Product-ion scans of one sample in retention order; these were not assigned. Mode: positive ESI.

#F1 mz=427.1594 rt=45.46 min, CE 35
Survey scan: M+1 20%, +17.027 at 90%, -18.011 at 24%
180.807	11
191.033	15
203.182	19
237.271	11
247.106	23
273.295	13
289.039	11
303.347	14
309.246	11
371.128	13
379.315	20
391.147	23
397.259	17
399.239	21
408.401	16
409.317	100
412.093	14
418.407	13

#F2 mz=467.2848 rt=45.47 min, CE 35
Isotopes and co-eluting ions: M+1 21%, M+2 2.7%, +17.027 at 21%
145.992	5
251.126	5
269.226	8
275.077	13
276.317	5
277.250	5
287.123	34
305.148	100
338.273	4
345.247	53
377.083	3
381.082	4
389.317	3
407.204	3
423.212	5
449.230	19
450.266	7
452.980	3

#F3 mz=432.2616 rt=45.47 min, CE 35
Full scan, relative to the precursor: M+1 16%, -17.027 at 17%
136.058	15
249.143	16
263.137	7
283.192	10
292.229	12
295.219	14
310.175	7
344.663	16
350.066	38
351.341	5
370.200	19
387.993	7
404.074	8
414.454	100
417.166	11

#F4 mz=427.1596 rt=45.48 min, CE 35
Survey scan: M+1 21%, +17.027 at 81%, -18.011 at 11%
134.986	12
213.139	10
241.076	15
247.129	15
259.175	16
265.230	15
285.062	12
337.121	13
364.093	30
367.176	11
369.188	18
379.382	11
383.319	17
385.313	30
396.676	19
407.803	16
409.308	100
410.492	18

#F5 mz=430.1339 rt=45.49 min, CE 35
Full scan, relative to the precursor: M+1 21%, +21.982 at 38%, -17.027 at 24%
238.047	16
252.077	25
253.102	51
254.193	17
254.808	16
293.120	36
305.261	26
320.943	20
343.316	19
369.182	26
376.732	15
394.307	40
395.007	76
402.232	19
411.231	42
412.751	100
413.376	19
415.157	25

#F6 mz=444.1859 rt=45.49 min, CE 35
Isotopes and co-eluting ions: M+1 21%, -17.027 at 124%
165.095	12
230.777	8
263.199	18
280.011	8
282.091	9
315.335	14
373.078	8
381.913	18
398.211	10
400.429	17
408.392	16
412.848	12
416.016	13
421.652	12
426.097	100
427.019	60
428.260	8
430.389	22

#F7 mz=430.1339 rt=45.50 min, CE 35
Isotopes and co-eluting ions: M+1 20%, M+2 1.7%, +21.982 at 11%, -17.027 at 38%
241.942	11
253.099	29
293.113	31
306.714	14
336.729	11
341.136	15
370.054	11
384.015	10
385.350	11
386.186	13
393.480	10
394.225	20
394.832	100
401.307	10
402.340	16
411.664	71
412.854	83
416.365	24

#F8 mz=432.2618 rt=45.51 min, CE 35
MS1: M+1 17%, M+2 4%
147.096	5
181.121	7
189.104	5
242.304	4
277.264	9
339.237	6
347.022	4
353.990	7
359.325	5
368.118	5
372.263	5
376.119	7
379.052	22
389.393	5
391.771	12
396.899	100
414.419	40
417.013	13

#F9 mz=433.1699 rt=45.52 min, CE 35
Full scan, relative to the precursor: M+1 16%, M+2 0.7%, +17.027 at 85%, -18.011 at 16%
139.017	7
139.961	5
157.066	5
158.056	6
185.001	4
191.111	11
209.072	4
227.150	31
271.103	14
272.029	28
329.946	5
374.289	10
388.042	5
397.473	22
398.189	76
399.034	100
415.440	12
416.229	38

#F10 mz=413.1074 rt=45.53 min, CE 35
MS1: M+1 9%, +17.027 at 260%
123.025	12
157.835	10
251.286	11
287.094	19
325.093	21
327.273	19
329.314	14
333.099	15
339.244	20
339.874	14
369.287	26
375.433	7
383.188	8
385.145	16
394.373	100
395.195	91
396.390	13
397.956	19

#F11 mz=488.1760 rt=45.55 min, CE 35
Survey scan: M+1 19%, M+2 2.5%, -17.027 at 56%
147.150	4
162.922	13
177.105	4
235.006	7
278.891	7
279.983	5
288.886	39
306.372	26
307.008	56
323.102	7
385.332	4
402.013	17
426.162	6
442.183	8
443.318	11
444.325	10
470.198	100
470.882	90

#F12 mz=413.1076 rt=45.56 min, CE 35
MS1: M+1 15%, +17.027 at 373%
234.909	31
238.275	26
251.308	28
271.901	36
311.905	38
323.239	38
327.070	75
353.168	100
353.994	60
367.025	66
382.767	85
384.822	40
386.328	85
394.275	43
395.269	90
396.445	81
398.087	50
399.396	53

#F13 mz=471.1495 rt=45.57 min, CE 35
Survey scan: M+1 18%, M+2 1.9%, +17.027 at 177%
204.992	22
223.135	100
226.745	5
262.876	4
289.141	5
306.828	5
308.957	8
365.057	4
379.282	6
381.094	6
385.023	9
389.322	9
409.330	5
410.434	9
427.199	58
434.988	9
439.079	6
453.259	16

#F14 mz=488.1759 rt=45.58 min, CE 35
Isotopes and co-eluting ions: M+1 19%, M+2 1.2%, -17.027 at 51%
147.091	3
162.872	12
190.910	3
235.016	7
252.801	3
278.976	8
288.855	28
306.854	72
323.129	4
324.108	4
383.890	3
385.231	5
402.312	3
441.012	3
443.213	2
468.517	4
469.786	24
470.677	100

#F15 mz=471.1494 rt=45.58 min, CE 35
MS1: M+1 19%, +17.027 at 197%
163.013	7
179.156	3
198.246	4
205.064	30
223.185	100
287.183	2
291.171	2
307.115	5
320.160	4
344.376	5
354.940	3
389.117	4
413.216	2
427.197	43
439.479	3
443.137	7
452.303	15
453.343	20

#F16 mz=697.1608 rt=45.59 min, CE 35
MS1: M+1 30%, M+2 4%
271.049	3
272.087	2
302.055	5
317.131	100
449.184	2
479.045	5
520.094	1
521.093	4
547.154	2
565.078	39
610.372	2
611.179	8
653.162	1
679.113	1

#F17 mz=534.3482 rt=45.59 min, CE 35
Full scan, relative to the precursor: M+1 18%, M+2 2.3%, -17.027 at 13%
177.025	3
191.017	1
220.893	2
265.112	3
309.143	2
323.112	2
353.070	3
410.985	1
429.315	3
473.275	2
517.155	100

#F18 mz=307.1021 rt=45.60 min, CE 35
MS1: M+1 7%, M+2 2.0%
102.999	3
110.930	1
122.999	1
126.959	68
144.859	11
157.003	2
162.960	6
168.963	3
187.017	24
193.234	2
205.048	100
227.197	1
245.265	1
253.075	4
270.338	5
271.080	24
279.268	7
289.050	70

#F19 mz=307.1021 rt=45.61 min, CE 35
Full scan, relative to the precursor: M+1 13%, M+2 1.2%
98.942	3
109.097	3
112.959	2
126.968	46
162.824	3
187.010	21
205.041	100
237.054	3
247.035	7
251.140	3
252.973	4
261.124	3
263.208	2
271.017	25
277.256	3
279.141	15
289.051	58
305.341	2

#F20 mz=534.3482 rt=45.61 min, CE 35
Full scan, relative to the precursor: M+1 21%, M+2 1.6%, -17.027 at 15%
176.999	3
190.860	2
221.121	1
265.156	3
309.172	3
323.117	1
353.066	2
429.286	3
473.288	3
517.165	100

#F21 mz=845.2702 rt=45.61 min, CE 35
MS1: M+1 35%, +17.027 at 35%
301.016	23
302.007	27
303.378	16
435.019	14
507.359	21
521.275	15
550.488	77
551.117	17
646.972	16
682.235	30
683.483	19
712.181	17
724.675	35
751.916	22
783.341	15
798.925	36
801.253	45
827.306	100

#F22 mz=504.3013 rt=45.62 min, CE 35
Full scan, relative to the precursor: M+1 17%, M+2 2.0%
146.955	5
177.016	1
190.900	7
234.954	12
279.195	7
295.155	2
296.970	1
323.184	10
338.984	2
367.094	6
385.126	4
411.029	2
440.504	1
441.112	12
487.230	100

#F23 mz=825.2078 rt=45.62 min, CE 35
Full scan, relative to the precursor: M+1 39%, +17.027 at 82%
271.006	100
300.920	9
432.705	13
540.840	29
559.553	11
565.066	11
573.747	9
577.253	25
605.133	8
631.052	13
637.046	12
649.197	34
663.128	20
693.144	29
781.414	45
793.106	32
806.606	42
807.344	75

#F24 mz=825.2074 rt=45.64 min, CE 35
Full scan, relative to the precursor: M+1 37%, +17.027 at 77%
258.107	8
271.227	61
347.336	17
364.181	8
519.001	13
526.265	7
626.609	9
638.170	18
648.678	41
649.405	38
656.878	15
660.693	11
663.041	11
693.190	25
739.548	18
781.257	26
793.327	64
807.343	100

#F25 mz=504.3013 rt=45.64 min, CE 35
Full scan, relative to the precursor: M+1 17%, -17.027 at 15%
147.033	5
177.011	2
190.881	7
207.051	1
234.964	13
251.126	1
264.978	1
279.152	9
295.052	3
309.101	1
323.081	11
367.120	7
385.217	4
399.282	1
410.993	2
429.215	1
440.962	15
487.180	100

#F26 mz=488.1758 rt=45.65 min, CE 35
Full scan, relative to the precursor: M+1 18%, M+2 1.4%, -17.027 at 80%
200.899	15
240.838	14
249.128	16
299.105	19
307.899	51
309.202	19
313.022	14
327.262	100
335.293	18
357.181	47
403.039	25
407.930	49
428.853	36
429.520	21
445.190	44
453.210	30
459.389	21
471.511	82

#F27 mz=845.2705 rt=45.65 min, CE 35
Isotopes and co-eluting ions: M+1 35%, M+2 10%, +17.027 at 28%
287.317	16
301.183	37
302.233	23
345.201	29
431.190	21
467.219	28
548.950	60
551.130	92
597.251	40
664.992	16
682.131	24
683.159	100
694.550	24
798.656	21
801.317	27
813.013	34
824.901	25
827.024	21

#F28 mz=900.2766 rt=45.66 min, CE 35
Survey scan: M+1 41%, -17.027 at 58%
270.818	31
272.019	36
401.061	26
487.339	51
519.527	26
520.284	21
561.992	29
639.567	26
651.470	24
652.147	49
718.278	17
737.367	21
738.518	38
749.110	26
750.096	100
767.927	76
877.354	48
882.130	83

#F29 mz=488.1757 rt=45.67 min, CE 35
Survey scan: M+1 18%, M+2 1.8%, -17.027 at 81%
192.911	6
241.124	10
259.007	6
307.102	10
308.039	37
322.079	5
327.230	25
345.074	6
365.232	9
397.223	8
403.066	11
407.250	6
445.386	12
448.774	9
452.271	8
461.392	12
462.369	13
471.341	100

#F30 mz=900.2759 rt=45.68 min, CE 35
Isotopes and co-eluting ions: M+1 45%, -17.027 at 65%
330.123	28
401.135	54
486.999	66
487.988	67
519.156	17
520.266	42
651.001	37
652.057	58
717.086	36
732.116	25
735.040	25
736.264	32
738.365	37
750.245	55
767.102	41
768.163	100
814.391	19
882.456	48

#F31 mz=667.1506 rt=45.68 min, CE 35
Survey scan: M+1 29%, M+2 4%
287.091	100
329.125	1
419.179	2
449.174	4
491.171	3
517.177	1
535.053	57
581.041	5
622.175	2
623.181	1
648.336	4
649.200	1

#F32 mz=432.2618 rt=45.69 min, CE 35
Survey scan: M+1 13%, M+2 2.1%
179.081	2
235.994	1
267.952	1
271.159	10
350.336	1
356.019	3
397.360	22
398.141	100
415.195	6

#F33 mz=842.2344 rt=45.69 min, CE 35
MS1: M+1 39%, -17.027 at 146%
271.082	70
287.100	18
325.158	17
382.174	18
565.247	23
594.050	27
601.171	27
610.279	21
631.082	22
678.487	29
712.724	20
775.794	35
792.752	20
806.082	32
809.528	44
819.975	100
823.339	37
824.170	54

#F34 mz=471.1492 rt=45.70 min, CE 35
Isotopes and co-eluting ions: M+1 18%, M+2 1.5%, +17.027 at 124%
271.170	38
284.189	61
289.070	100
306.830	67
307.887	37
309.330	64
409.924	50
427.984	23
453.298	23
454.061	38
455.127	44
457.239	98

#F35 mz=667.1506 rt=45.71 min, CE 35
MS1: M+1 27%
287.083	100
329.265	1
419.160	2
449.154	4
465.179	1
491.170	3
517.175	1
535.083	55
581.071	4
622.185	3
648.270	5

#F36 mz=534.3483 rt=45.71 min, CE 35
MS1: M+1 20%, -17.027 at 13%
177.047	2
220.915	1
265.023	1
266.073	1
287.123	28
309.149	2
310.052	2
323.963	1
354.116	2
430.241	2
449.163	6
474.248	3
491.266	1
517.399	17
518.178	100

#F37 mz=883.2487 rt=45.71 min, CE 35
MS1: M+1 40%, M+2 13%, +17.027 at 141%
271.247	55
282.956	44
427.189	65
432.975	56
451.119	43
536.954	53
540.936	57
548.976	100
602.833	42
707.523	61
718.934	51
721.903	56
795.403	94
829.415	43
838.988	69
839.653	43
851.229	39
865.560	89

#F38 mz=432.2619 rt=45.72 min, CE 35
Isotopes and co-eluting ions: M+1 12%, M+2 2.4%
266.943	1
267.910	1
271.104	17
279.805	1
355.896	2
397.410	32
398.088	100
415.285	3

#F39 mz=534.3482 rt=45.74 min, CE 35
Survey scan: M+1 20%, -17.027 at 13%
177.022	2
191.023	1
221.001	2
222.132	1
235.153	1
265.063	2
265.966	1
287.043	26
309.116	1
310.198	2
353.271	2
354.250	2
430.203	2
449.075	3
474.297	3
491.095	1
517.380	31
518.211	100

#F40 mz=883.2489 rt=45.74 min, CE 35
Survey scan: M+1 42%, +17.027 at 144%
270.910	33
433.391	32
510.760	22
518.840	25
591.177	40
633.920	19
635.202	29
649.523	29
650.927	33
673.429	19
676.184	17
701.157	50
721.072	32
753.041	56
828.973	21
839.085	21
847.128	51
865.356	100

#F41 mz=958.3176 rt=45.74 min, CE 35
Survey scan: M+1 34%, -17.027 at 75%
345.215	100

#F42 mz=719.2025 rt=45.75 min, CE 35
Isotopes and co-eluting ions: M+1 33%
358.409	21
362.300	36
441.505	69
445.370	59
478.655	38
510.071	53
520.467	51
543.141	28
556.485	23
585.403	36
590.162	25
646.360	73
659.393	46
675.462	31
682.101	44
691.442	41
700.663	100
701.283	41

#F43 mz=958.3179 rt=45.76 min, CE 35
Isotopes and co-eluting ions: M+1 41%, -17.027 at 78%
459.432	84
782.528	100
926.596	72

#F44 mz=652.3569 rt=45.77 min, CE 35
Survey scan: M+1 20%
191.045	5
203.027	4
235.061	9
249.109	4
271.043	11
272.181	8
279.105	7
293.028	5
322.914	5
334.893	4
337.132	4
381.006	4
520.182	9
554.862	4
556.969	5
571.068	5
598.887	100
634.342	5

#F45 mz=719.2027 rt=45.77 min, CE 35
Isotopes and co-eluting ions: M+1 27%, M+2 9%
290.967	34
340.160	36
350.035	46
417.087	58
419.393	41
441.481	45
453.444	69
474.682	37
520.449	82
526.891	36
538.190	45
543.305	82
556.405	77
557.401	82
587.659	38
675.479	97
701.216	100
703.847	40

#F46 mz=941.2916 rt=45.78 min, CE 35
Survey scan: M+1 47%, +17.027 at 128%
529.467	97
613.310	100

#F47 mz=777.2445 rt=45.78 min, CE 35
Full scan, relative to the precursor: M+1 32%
405.183	15
438.156	10
439.509	16
485.241	13
513.228	9
578.171	10
601.328	12
612.287	8
614.152	32
615.344	41
632.295	9
645.143	21
657.287	15
663.315	9
679.167	10
733.021	39
741.308	13
759.333	100

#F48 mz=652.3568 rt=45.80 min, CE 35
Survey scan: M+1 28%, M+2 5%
191.017	6
235.072	10
248.921	7
271.016	4
278.972	9
293.042	6
322.958	5
334.916	5
337.083	6
367.090	4
381.133	4
425.015	4
510.867	4
557.018	5
571.073	6
598.311	14
599.060	100
634.195	6

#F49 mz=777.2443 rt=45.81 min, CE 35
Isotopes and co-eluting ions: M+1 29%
301.026	12
365.065	9
379.144	9
421.135	15
434.498	9
459.330	9
475.220	10
544.472	22
613.053	25
615.313	40
635.263	15
639.347	14
642.992	14
673.734	53
718.380	18
733.376	25
741.857	10
759.302	100

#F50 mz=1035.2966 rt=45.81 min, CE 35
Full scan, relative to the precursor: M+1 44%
872.782	89
873.609	100

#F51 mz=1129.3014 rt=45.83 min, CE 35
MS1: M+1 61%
1129.727	100

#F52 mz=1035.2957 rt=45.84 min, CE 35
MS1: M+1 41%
854.991	73
873.610	100

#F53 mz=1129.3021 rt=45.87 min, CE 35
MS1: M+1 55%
788.455	41
806.449	37
1112.423	100

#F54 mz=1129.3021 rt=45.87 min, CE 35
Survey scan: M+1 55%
599.223	92
967.232	66
987.630	100

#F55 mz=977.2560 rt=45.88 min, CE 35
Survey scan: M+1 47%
409.509	82
814.994	100

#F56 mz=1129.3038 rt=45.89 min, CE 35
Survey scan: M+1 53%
631.208	100
969.524	22

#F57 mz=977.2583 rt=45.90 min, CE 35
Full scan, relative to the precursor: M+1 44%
725.754	100

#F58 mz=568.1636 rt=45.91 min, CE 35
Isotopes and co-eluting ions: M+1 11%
271.068	68
272.060	100
273.062	53
274.170	54
387.165	2
403.492	2
404.150	4
405.195	4
406.210	6
433.204	6
434.113	31
435.263	36
436.226	85
549.670	1

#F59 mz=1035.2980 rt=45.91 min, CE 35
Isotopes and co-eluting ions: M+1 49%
651.200	75
844.479	100
859.503	32
874.321	92
949.468	53
993.574	38
1000.685	28
1004.333	35
1017.801	46

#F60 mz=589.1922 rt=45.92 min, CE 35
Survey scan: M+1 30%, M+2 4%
251.036	6
279.111	15
311.190	35
323.212	45
325.234	8
333.104	8
335.213	6
347.148	8
365.213	11
377.247	6
391.265	5
401.259	10
416.883	5
435.065	5
523.172	24
541.242	39
559.163	100
571.217	15

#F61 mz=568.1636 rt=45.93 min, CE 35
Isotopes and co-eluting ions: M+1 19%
271.023	57
272.109	100
273.133	69
274.077	38
370.107	1
403.109	3
404.131	4
405.269	4
406.167	6
433.050	6
434.036	21
435.089	30
436.089	78
486.999	2
549.444	1

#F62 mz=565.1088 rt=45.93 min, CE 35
271.058	100
403.209	3
433.025	43

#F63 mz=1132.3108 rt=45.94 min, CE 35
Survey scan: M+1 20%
490.298	73
632.019	100
815.565	76
821.625	82
863.544	54
1088.488	61

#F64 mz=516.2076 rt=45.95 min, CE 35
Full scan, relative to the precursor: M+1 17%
162.907	45
168.905	3
186.902	7
204.916	11
207.218	2
245.037	1
253.135	2
270.868	51
288.892	100
306.865	88
334.261	1
371.244	1
387.258	9
409.314	2
453.347	3
470.700	6
480.329	3
498.366	3

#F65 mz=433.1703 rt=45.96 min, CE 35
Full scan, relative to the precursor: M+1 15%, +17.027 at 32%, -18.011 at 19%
139.000	3
167.050	1
271.126	100
397.012	4
398.209	1
415.245	2

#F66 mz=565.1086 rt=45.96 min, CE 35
271.017	100
403.183	3
433.070	42

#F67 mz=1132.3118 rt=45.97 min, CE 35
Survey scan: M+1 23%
580.555	35
632.327	85
968.664	100
1033.851	24
1070.149	42
1096.782	58

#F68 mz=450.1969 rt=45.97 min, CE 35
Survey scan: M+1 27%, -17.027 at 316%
166.982	8
212.935	2
236.013	4
248.176	2
283.949	1
287.326	2
288.179	5
313.194	2
327.897	2
330.020	2
335.994	2
344.323	2
397.132	6
414.312	5
415.197	10
432.908	100
433.728	4
441.847	8

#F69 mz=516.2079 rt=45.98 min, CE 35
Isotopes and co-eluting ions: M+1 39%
162.982	70
168.964	2
187.160	4
209.182	2
253.047	5
257.055	2
270.895	36
288.884	100
306.905	83
387.109	21
416.748	2
453.085	4
457.306	4
470.478	6
472.688	2
486.116	2
498.166	6
499.295	7

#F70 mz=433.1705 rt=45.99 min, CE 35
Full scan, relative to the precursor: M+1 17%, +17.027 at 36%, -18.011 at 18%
139.095	3
173.060	2
184.903	2
230.986	1
271.092	100
396.941	12
398.069	2
415.227	4

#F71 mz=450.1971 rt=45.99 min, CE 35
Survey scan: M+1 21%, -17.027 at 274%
180.186	4
284.850	11
288.329	21
289.092	9
290.229	6
316.285	4
325.366	4
329.315	2
340.358	11
344.193	16
374.370	4
404.395	16
415.237	11
423.423	4
432.388	32
433.034	100
433.695	3
436.512	2

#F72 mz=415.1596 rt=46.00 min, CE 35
127.002	20
151.029	13
197.122	14
221.137	21
233.056	15
238.026	14
247.130	18
275.016	14
311.305	17
337.255	41
349.051	14
351.194	15
353.267	12
355.173	24
369.215	17
379.387	33
387.187	20
397.222	100

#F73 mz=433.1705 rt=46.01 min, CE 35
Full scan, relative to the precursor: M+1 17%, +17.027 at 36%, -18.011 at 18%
271.099	57
272.091	100
373.244	1
393.445	1
397.976	1
416.205	3

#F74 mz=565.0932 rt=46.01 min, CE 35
271.061	100
403.143	3
433.027	42

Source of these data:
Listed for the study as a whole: Petroselinum crispum, blank sample
Instrument: LTQ-FT (Thermo Fisher Scientific)
This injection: organism: Petroselinum crispum; cultivar: Paramount; treatment: greenhouse grown, 34S labeled; tissue: shoot
Study: LC-MS analysis of parsley
